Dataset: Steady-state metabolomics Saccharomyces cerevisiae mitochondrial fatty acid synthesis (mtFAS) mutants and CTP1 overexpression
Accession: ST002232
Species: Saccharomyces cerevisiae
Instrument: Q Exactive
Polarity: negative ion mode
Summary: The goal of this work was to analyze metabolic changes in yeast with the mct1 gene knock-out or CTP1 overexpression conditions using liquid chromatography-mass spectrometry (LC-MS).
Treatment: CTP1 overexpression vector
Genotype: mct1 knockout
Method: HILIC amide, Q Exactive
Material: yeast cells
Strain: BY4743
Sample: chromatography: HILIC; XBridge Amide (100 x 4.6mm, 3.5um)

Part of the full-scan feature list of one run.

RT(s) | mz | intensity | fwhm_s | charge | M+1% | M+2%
632 | 157.052 | 7.0e6 | 2 | - | - | -
632 | 116.072 | 5.6e6 | 2 | - | - | -
632 | 131.036 | 5.2e6 | 1 | - | - | -
632 | 116.929 | 3.9e6 | 2 | - | - | -
632 | 132.057 | 1.1e7 | 2 | - | - | -
632 | 147.030 | 9.2e6 | 1 | - | - | -
632 | 91.030 | 9.1e6 | 1 | - | - | -
632 | 120.057 | 7.3e6 | 2 | - | - | -
632 | 145.052 | 7.2e6 | 2 | - | - | -
632 | 107.037 | 6.3e6 | 2 | - | - | -
632 | 175.062 | 5.9e6 | 2 | 1 | 9 | -
632 | 148.052 | 5.6e6 | 2 | - | - | -
632 | 105.046 | 5.3e6 | 2 | - | - | -
632 | 134.036 | 5.0e6 | 2 | - | - | -
632 | 159.068 | 4.9e6 | 2 | - | - | -
632 | 83.025 | 4.8e6 | 1 | - | - | -
632 | 121.052 | 4.4e6 | 2 | - | - | -
632 | 124.052 | 3.7e6 | 2 | - | - | -
632 | 163.063 | 3.6e6 | 2 | - | - | -
633 | 190.072 | 1.7e7 | 1 | - | - | -
633 | 133.014 | 1.6e7 | 1 | 1 | 6 | -
633 | 164.039 | 1.3e7 | 3 | - | - | -
633 | 249.055 | 1.0e7 | 3 | - | - | -
633 | 195.051 | 9.7e6 | 1 | - | - | -
633 | 115.004 | 5.6e6 | 1 | - | - | -
633 | 404.104 | 5.4e6 | 1 | - | - | -
633 | 349.161 | 4.9e6 | 1 | - | - | -
633 | 292.140 | 4.8e6 | 1 | - | - | -
633 | 292.104 | 4.4e6 | 1 | 1 | 12 | -
633 | 74.027 | 4.3e6 | 2 | - | - | -
633 | 758.047 | 3.5e6 | 2 | 1 | 39 | -
633 | 117.020 | 3.4e6 | 3 | - | - | -
634 | 134.895 | 1.0e7 | 1 | - | - | -
635 | 83.025 | 6.4e6 | 1 | - | - | -
635 | 91.030 | 1.2e7 | 2 | 1 | 5 | -
635 | 83.025 | 8.1e6 | 2 | - | - | -
635 | 148.052 | 6.7e6 | 3 | 1 | 9 | 5
635 | 122.036 | 5.4e6 | 4 | - | - | -
635 | 136.052 | 4.7e6 | 4 | 1 | 8 | -
635 | 124.052 | 4.5e6 | 3 | - | - | -
635 | 107.025 | 4.0e6 | 4 | 1 | 7 | -
635 | 163.063 | 3.6e6 | 4 | 1 | 11 | 14
636 | 132.057 | 1.2e7 | 2 | - | - | -
636 | 120.057 | 8.3e6 | 2 | - | - | -
636 | 131.037 | 7.6e6 | 1 | - | - | -
636 | 145.052 | 7.3e6 | 1 | - | - | -
636 | 157.052 | 7.0e6 | 2 | - | - | -
636 | 171.068 | 6.7e6 | 2 | 1 | 11 | -
636 | 107.037 | 6.6e6 | 1 | - | - | -
636 | 134.036 | 6.6e6 | 4 | - | - | -
636 | 105.046 | 5.8e6 | 2 | 1 | 8 | 60
636 | 144.057 | 5.2e6 | 2 | 1 | 7 | -
636 | 90.010 | 4.9e6 | 2 | - | - | -
636 | 159.068 | 4.7e6 | 2 | - | - | -
636 | 116.026 | 4.4e6 | 2 | - | - | -
636 | 121.052 | 4.1e6 | 2 | - | - | -
636 | 92.026 | 3.7e6 | 4 | - | - | -
636 | 89.015 | 3.6e6 | 2 | - | - | -
636 | 93.010 | 3.6e6 | 7 | - | - | -
636 | 119.025 | 3.5e6 | 4 | - | - | -
636 | 175.063 | 3.5e6 | 3 | - | - | -
636 | 156.057 | 3.5e6 | 2 | - | - | -
636 | 87.009 | 5.2e6 | 13 | - | - | -
636 | 98.025 | 4.7e6 | 3 | - | - | -
637 | 164.039 | 1.1e7 | 2 | - | - | -
637 | 115.004 | 8.6e6 | 1 | - | - | -
637 | 280.103 | 6.9e6 | 2 | - | - | -
638 | 131.037 | 5.8e6 | 2 | 1 | 7 | 5
639 | 74.025 | 2.0e7 | 3 | - | - | -
640 | 113.025 | 1.1e7 | 18 | - | - | -
640 | 280.103 | 7.6e6 | 2 | 1 | 14 | -
640 | 696.144 | 6.0e6 | 3 | 1 | 28 | -
640 | 133.018 | 5.8e6 | 2 | - | - | -
640 | 190.072 | 4.8e6 | 2 | - | - | -
640 | 85.004 | 4.6e6 | 18 | - | - | -
640 | 275.021 | 5.2e6 | 3 | - | - | -
642 | 83.025 | 7.4e6 | 5 | - | - | -
642 | 124.052 | 4.0e6 | 6 | - | - | -
642 | 280.103 | 7.8e6 | 2 | - | - | -
644 | 91.030 | 1.1e7 | 5 | 1 | 6 | -
644 | 132.057 | 1.0e7 | 5 | - | - | -
644 | 120.057 | 7.2e6 | 5 | 1 | 8 | -
644 | 171.068 | 6.9e6 | 3 | 1 | 12 | -
644 | 131.037 | 6.6e6 | 1 | - | - | -
644 | 145.052 | 6.6e6 | 3 | - | - | -
644 | 157.052 | 6.2e6 | 3 | - | - | -
644 | 134.036 | 6.2e6 | 6 | - | - | -
644 | 105.046 | 5.9e6 | 3 | 1 | 7 | 55
644 | 148.052 | 5.4e6 | 6 | 1 | 9 | -
644 | 107.037 | 5.1e6 | 3 | - | - | -
644 | 90.010 | 5.0e6 | 1 | - | - | -
644 | 159.068 | 4.8e6 | 3 | - | - | -
644 | 144.057 | 4.7e6 | 1 | - | - | -
644 | 116.026 | 4.5e6 | 2 | 1 | 7 | -
644 | 122.036 | 4.2e6 | 6 | - | - | -
644 | 89.015 | 3.5e6 | 1 | - | - | -
645 | 102.057 | 8.6e6 | 1 | - | - | -
645 | 308.992 | 5.9e6 | 1 | - | - | -
645 | 290.981 | 3.7e6 | 2 | - | - | -
645 | 131.037 | 4.4e6 | 2 | - | - | -
645 | 136.052 | 4.1e6 | 6 | 1 | 8 | -
646 | 275.021 | 5.3e6 | 1 | - | - | -
647 | 121.052 | 4.7e6 | 6 | - | - | -
647 | 134.018 | 4.2e6 | 2 | - | - | -
647 | 280.103 | 1.6e7 | 3 | - | - | -
647 | 337.023 | 7.7e6 | 1 | 1 | 13 | -
647 | 183.971 | 7.4e6 | 2 | - | - | -
647 | 488.162 | 6.4e6 | 3 | - | - | -
647 | 195.051 | 6.2e6 | 3 | - | - | -
647 | 386.969 | 4.7e6 | 1 | 1 | 21 | -
647 | 438.071 | 4.4e6 | 2 | - | - | -
648 | 290.981 | 1.6e7 | 1 | 1 | 8 | -
648 | 308.992 | 1.3e7 | 2 | - | - | -
649 | 91.030 | 1.1e7 | 1 | 1 | 5 | -
649 | 132.057 | 9.4e6 | 1 | 1 | 7 | -
649 | 120.057 | 6.5e6 | 2 | - | - | -
649 | 157.052 | 6.3e6 | 1 | - | - | -
649 | 171.068 | 6.3e6 | 1 | - | - | -
649 | 145.052 | 6.1e6 | 1 | - | - | -
649 | 83.025 | 5.4e6 | 2 | - | - | -
649 | 107.037 | 5.3e6 | 1 | - | - | -
649 | 105.046 | 5.2e6 | 1 | - | - | -
649 | 159.068 | 4.3e6 | 1 | - | - | -
649 | 144.057 | 3.8e6 | 1 | - | - | -
649 | 386.969 | 7.1e6 | 1 | - | - | -
649 | 275.021 | 6.0e6 | 3 | - | - | -
650 | 337.023 | 1.7e7 | 2 | - | - | -
650 | 308.992 | 1.6e7 | 1 | - | - | -
650 | 190.072 | 1.5e7 | 2 | 1 | 8 | -
650 | 128.039 | 1.3e7 | 2 | 1 | 5 | 62
650 | 183.971 | 1.1e7 | 2 | - | - | -
650 | 130.088 | 9.2e6 | 28 | - | - | -
650 | 488.162 | 8.3e6 | 2 | - | - | -
650 | 195.051 | 6.9e6 | 2 | 1 | 7 | -
650 | 116.072 | 5.3e6 | 2 | - | - | -
650 | 321.063 | 4.2e6 | 3 | - | - | -
650 | 297.022 | 4.1e6 | 2 | - | - | -
650 | 245.971 | 3.7e6 | 2 | - | - | -
650 | 111.020 | 3.5e6 | 1 | - | - | -
650 | 131.037 | 5.6e6 | 3 | - | - | -
650 | 121.052 | 4.1e6 | 3 | - | - | -
650 | 116.026 | 3.8e6 | 3 | - | - | -
650 | 438.071 | 1.8e7 | 1 | 1 | 24 | -
650 | 450.107 | 7.4e6 | 1 | - | - | -
650 | 436.091 | 5.4e6 | 2 | 1 | 17 | -
650 | 499.076 | 5.0e6 | 2 | 1 | 25 | -
650 | 422.111 | 4.7e6 | 2 | - | - | -
650 | 304.013 | 4.2e6 | 1 | - | - | -
651 | 148.052 | 4.1e6 | 3 | - | - | -
652 | 290.981 | 2.1e7 | 1 | - | - | -
652 | 337.023 | 1.3e7 | 1 | - | - | -
652 | 308.992 | 1.3e7 | 1 | - | - | -
652 | 83.025 | 4.8e6 | 2 | - | - | -
652 | 75.009 | 4.5e6 | 2 | - | - | -
652 | 450.107 | 4.1e6 | 5 | - | - | -
653 | 128.039 | 2.1e7 | 3 | - | - | -
653 | 133.018 | 7.6e6 | 4 | - | - | -
654 | 83.025 | 5.9e6 | 2 | - | - | -
654 | 183.971 | 1.2e7 | 2 | - | - | -
654 | 315.081 | 9.3e6 | 14 | 1 | 19 | -
654 | 245.971 | 5.0e6 | 2 | - | - | -
654 | 115.921 | 4.8e6 | 2 | - | - | -
654 | 100.934 | 3.9e6 | 1 | - | - | -
655 | 129.039 | 1.7e7 | 5 | - | - | -
655 | 113.025 | 7.1e6 | 6 | - | - | -
655 | 111.020 | 4.0e6 | 2 | - | - | -
655 | 125.036 | 4.8e6 | 11 | - | - | -
655 | 91.030 | 9.7e6 | 1 | - | - | -
655 | 131.037 | 6.1e6 | 1 | - | - | -
655 | 148.052 | 4.2e6 | 2 | - | - | -
655 | 116.026 | 4.1e6 | 2 | - | - | -
655 | 107.045 | 4.0e6 | 1 | - | - | -
657 | 115.921 | 5.4e6 | 1 | - | - | -
657 | 664.118 | 1.9e7 | 7 | 1 | 27 | -
657 | 696.144 | 1.1e7 | 8 | - | - | -
657 | 98.025 | 6.9e6 | 2 | - | - | -
657 | 144.030 | 4.4e6 | 1 | - | - | -
657 | 117.020 | 4.1e6 | 1 | - | - | -
657 | 114.056 | 4.1e6 | 2 | - | - | -
657 | 304.013 | 3.9e6 | 1 | - | - | -
657 | 185.057 | 3.5e6 | 1 | - | - | -
658 | 142.087 | 3.6e6 | 1 | - | - | -
659 | 438.071 | 8.9e6 | 1 | 1 | 19 | -
659 | 183.971 | 8.9e6 | 4 | - | - | -
659 | 186.077 | 7.5e6 | 1 | 1 | 8 | -
659 | 290.981 | 5.1e6 | 1 | - | - | -
659 | 113.036 | 4.7e6 | 2 | - | - | -
659 | 304.013 | 4.3e6 | 1 | - | - | -
659 | 117.020 | 4.3e6 | 1 | - | - | -
659 | 337.023 | 5.4e6 | 1 | - | - | -
659 | 406.001 | 4.0e6 | 1 | - | - | -
659 | 83.025 | 4.5e6 | 3 | - | - | -
660 | 115.921 | 4.1e6 | 4 | - | - | -
660 | 113.025 | 5.2e6 | 1 | - | - | -
660 | 438.071 | 8.7e6 | 1 | - | - | -
660 | 382.100 | 8.3e6 | 5 | - | - | -
660 | 304.013 | 6.1e6 | 1 | - | - | -
660 | 406.001 | 5.5e6 | 1 | - | - | -
661 | 173.009 | 4.8e6 | 1 | - | - | -
661 | 147.043 | 4.2e6 | 9 | - | - | -
